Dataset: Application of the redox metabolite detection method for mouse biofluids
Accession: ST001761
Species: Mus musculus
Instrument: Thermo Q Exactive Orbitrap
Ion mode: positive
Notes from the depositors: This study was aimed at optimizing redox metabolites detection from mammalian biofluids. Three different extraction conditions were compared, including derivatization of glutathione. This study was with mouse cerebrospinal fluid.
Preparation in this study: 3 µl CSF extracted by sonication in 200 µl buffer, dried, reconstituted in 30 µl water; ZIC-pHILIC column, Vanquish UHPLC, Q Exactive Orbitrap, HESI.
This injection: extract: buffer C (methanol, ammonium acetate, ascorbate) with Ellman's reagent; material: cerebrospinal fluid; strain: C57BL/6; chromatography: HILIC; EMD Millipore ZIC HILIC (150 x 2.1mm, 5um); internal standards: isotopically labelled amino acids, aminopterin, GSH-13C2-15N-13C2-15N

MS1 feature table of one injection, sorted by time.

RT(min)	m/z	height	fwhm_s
4.44	405.300	3.2e4	38
4.44	124.097	2.9e4	29
4.44	223.063	2.7e4	44
4.44	196.105	1.9e4	21
4.47	383.993	9.8e4	16
4.47	124.039	6.4e4	51
4.47	335.032	3.0e4	12
4.47	103.955	2.8e4	37
4.47	96.044	2.6e4	25
4.49	199.983	7.7e4	12
4.49	335.006	4.0e4	10
4.49	489.361	3.3e4	12
4.49	108.044	3.3e4	29
4.49	283.165	2.7e4	19
4.52	157.170	1.1e5	64
4.52	203.091	7.5e4	13
4.52	473.320	4.6e4	32
4.52	215.102	4.0e4	34
4.52	186.076	3.2e4	38
4.52	168.011	2.9e4	32
4.52	200.201	2.5e4	58
4.52	184.097	2.5e4	10
4.52	336.023	2.4e4	21
4.52	180.110	2.4e4	10
4.52	157.086	2.0e4	23
4.54	139.050	1.1e5	25
4.54	877.803	7.3e4	52
4.54	352.989	5.9e4	7
4.54	490.400	3.0e4	7
4.54	600.468	3.0e4	9
4.54	181.122	2.9e4	37
4.54	200.055	2.8e4	12
4.54	169.086	2.6e4	28
4.54	475.318	2.2e4	7
4.54	79.021	1.9e4	9
4.57	202.034	7.7e4	53
4.57	289.055	7.7e4	16
4.57	90.548	6.9e4	54
4.57	90.546	5.2e4	59
4.57	475.952	4.2e4	79
